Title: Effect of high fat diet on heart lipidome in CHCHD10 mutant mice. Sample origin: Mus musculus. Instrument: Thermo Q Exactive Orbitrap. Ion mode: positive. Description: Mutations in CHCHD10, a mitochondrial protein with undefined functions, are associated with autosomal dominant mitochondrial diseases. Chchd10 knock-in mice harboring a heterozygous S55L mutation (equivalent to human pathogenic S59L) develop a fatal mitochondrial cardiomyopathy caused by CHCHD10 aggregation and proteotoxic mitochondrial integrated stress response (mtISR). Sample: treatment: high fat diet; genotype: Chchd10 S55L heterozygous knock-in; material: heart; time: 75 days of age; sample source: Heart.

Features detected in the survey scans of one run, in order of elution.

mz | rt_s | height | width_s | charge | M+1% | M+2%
547.472 | 1416 | 4.2e6 | 10 | 1 | 37 | -
519.440 | 1416 | 1.9e6 | 7 | - | - | -
866.671 | 1416 | 1.3e6 | 10 | - | - | -
781.612 | 1416 | 1.1e6 | 7 | - | - | -
975.737 | 1416 | 9.8e5 | 12 | - | - | -
892.686 | 1418 | 1.9e6 | 13 | - | - | -
828.716 | 1418 | 1.8e6 | 8 | - | - | -
865.553 | 1418 | 1.5e6 | 6 | - | - | -
804.777 | 1418 | 6.6e5 | 10 | - | - | -
573.488 | 1419 | 5.7e6 | 12 | 1 | 56 | -
1023.819 | 1419 | 1.6e6 | 11 | - | - | -
865.664 | 1420 | 1.7e6 | 10 | - | - | -
991.853 | 1420 | 1.4e6 | 13 | - | - | -
571.472 | 1420 | 7.4e5 | 11 | - | - | -
827.710 | 1421 | 2.7e6 | 11 | - | - | -
897.698 | 1421 | 2.5e6 | 7 | - | - | -
1030.880 | 1421 | 1.9e6 | 12 | 1 | 97 | -
937.796 | 1421 | 1.8e6 | 13 | - | - | -
926.816 | 1422 | 5.4e6 | 13 | 1 | 79 | -
952.833 | 1422 | 5.3e6 | 10 | 1 | 57 | -
912.800 | 1422 | 4.4e6 | 14 | - | - | -
879.742 | 1422 | 4.0e6 | 12 | 1 | 24 | -
897.864 | 1422 | 3.3e6 | 10 | - | - | -
754.692 | 1422 | 2.9e6 | 13 | 1 | 49 | -
597.488 | 1422 | 2.1e6 | 8 | 1 | 23 | -
853.728 | 1424 | 4.7e6 | 11 | 1 | 82 | -
938.816 | 1424 | 4.1e6 | 12 | 1 | 72 | -
925.724 | 1424 | 3.1e6 | 8 | 1 | 74 | -
1005.867 | 1424 | 2.7e6 | 6 | - | - | -
917.699 | 1424 | 2.7e6 | 12 | 1 | 89 | -
891.684 | 1424 | 2.6e6 | 13 | - | - | -
1004.864 | 1424 | 2.6e6 | 8 | - | - | -
951.740 | 1424 | 2.5e6 | 10 | 1 | 67 | -
978.846 | 1424 | 2.1e6 | 12 | 1 | 64 | -
990.848 | 1425 | 2.0e6 | 10 | - | - | -
426.467 | 1426 | 1.5e6 | 6 | - | - | -
1007.882 | 1428 | 3.5e6 | 6 | - | - | -
909.771 | 1428 | 2.8e6 | 10 | - | - | -
934.785 | 1428 | 1.9e6 | 10 | - | - | -
1032.893 | 1428 | 1.6e6 | 6 | - | - | -
964.832 | 1428 | 1.6e6 | 10 | 1 | 67 | -
910.785 | 1430 | 5.4e6 | 10 | 1 | 58 | -
992.863 | 1430 | 3.8e6 | 7 | 1 | 76 | -
953.754 | 1430 | 2.9e6 | 6 | - | - | -
825.693 | 1431 | 3.6e6 | 7 | 1 | 58 | -
877.800 | 1431 | 3.0e6 | 10 | - | - | -
867.681 | 1431 | 2.6e6 | 6 | - | - | -
864.800 | 1432 | 5.8e6 | 6 | 1 | 52 | -
521.456 | 1433 | 4.7e6 | 12 | 1 | 34 | -
829.727 | 1435 | 5.8e6 | 14 | 1 | 56 | -
523.472 | 1436 | 4.9e6 | 7 | - | - | -
933.854 | 1437 | 1.5e6 | 10 | - | - | -
893.699 | 1439 | 4.1e6 | 16 | - | - | -
919.716 | 1442 | 4.7e6 | 4 | - | - | -
936.801 | 1442 | 3.2e6 | 10 | - | - | -
825.691 | 1442 | 2.3e6 | 5 | - | - | -
1006.879 | 1443 | 3.4e6 | 7 | - | - | -
911.787 | 1443 | 3.2e6 | 8 | - | - | -
927.738 | 1443 | 3.1e6 | 5 | - | - | -
966.845 | 1443 | 2.7e6 | 7 | - | - | -
782.723 | 1444 | 5.1e6 | 7 | 1 | 68 | -
1000.832 | 1445 | 4.9e6 | 11 | 1 | 80 | -
955.770 | 1445 | 3.4e6 | 5 | - | - | -
792.707 | 1445 | 2.2e6 | 6 | - | - | -
937.804 | 1445 | 1.8e6 | 8 | - | - | -
894.751 | 1445 | 1.6e6 | 7 | - | - | -
980.861 | 1447 | 3.7e6 | 5 | 1 | 77 | -
1034.908 | 1447 | 3.0e6 | 5 | - | - | -
907.765 | 1449 | 4.1e6 | 6 | - | - | -
941.829 | 1451 | 5.8e6 | 18 | - | - | -
875.674 | 1454 | 5.8e6 | 11 | - | - | -
875.901 | 1454 | 5.0e6 | 8 | - | - | -
893.835 | 1456 | 5.0e6 | 13 | - | - | -
907.849 | 1460 | 5.1e6 | 10 | - | - | -
884.778 | 1460 | 4.5e6 | 12 | - | - | -
895.715 | 1462 | 4.6e6 | 18 | - | - | -
531.407 | 1462 | 1.9e6 | 10 | - | - | -
908.806 | 1463 | 4.2e6 | 6 | - | - | -
844.738 | 1463 | 3.9e6 | 7 | - | - | -
371.315 | 1463 | 3.7e6 | 11 | - | - | -
893.756 | 1463 | 3.1e6 | 5 | 1 | 73 | -
589.519 | 1463 | 3.0e6 | 7 | - | - | -
563.503 | 1463 | 2.6e6 | 6 | - | - | -
948.800 | 1463 | 1.9e6 | 5 | - | - | -
897.772 | 1465 | 4.5e6 | 7 | - | - | -
940.832 | 1465 | 4.0e6 | 5 | - | - | -
1010.910 | 1465 | 3.9e6 | 10 | - | - | -
871.758 | 1465 | 3.2e6 | 12 | - | - | -
996.894 | 1465 | 3.1e6 | 5 | - | - | -
794.722 | 1465 | 2.1e6 | 6 | - | - | -
943.843 | 1467 | 5.5e6 | 14 | - | - | -
923.745 | 1467 | 4.2e6 | 10 | - | - | -
989.920 | 1467 | 3.4e6 | 8 | - | - | -
859.770 | 1471 | 5.4e6 | 7 | - | - | -
963.904 | 1471 | 4.8e6 | 11 | - | - | -
894.846 | 1477 | 4.2e6 | 13 | - | - | -
576.506 | 1479 | 3.5e6 | 7 | - | - | -
714.617 | 1480 | 4.5e6 | 8 | 1 | 33 | -
985.897 | 1480 | 2.4e6 | 11 | - | - | -
933.787 | 1480 | 2.1e6 | 7 | - | - | -
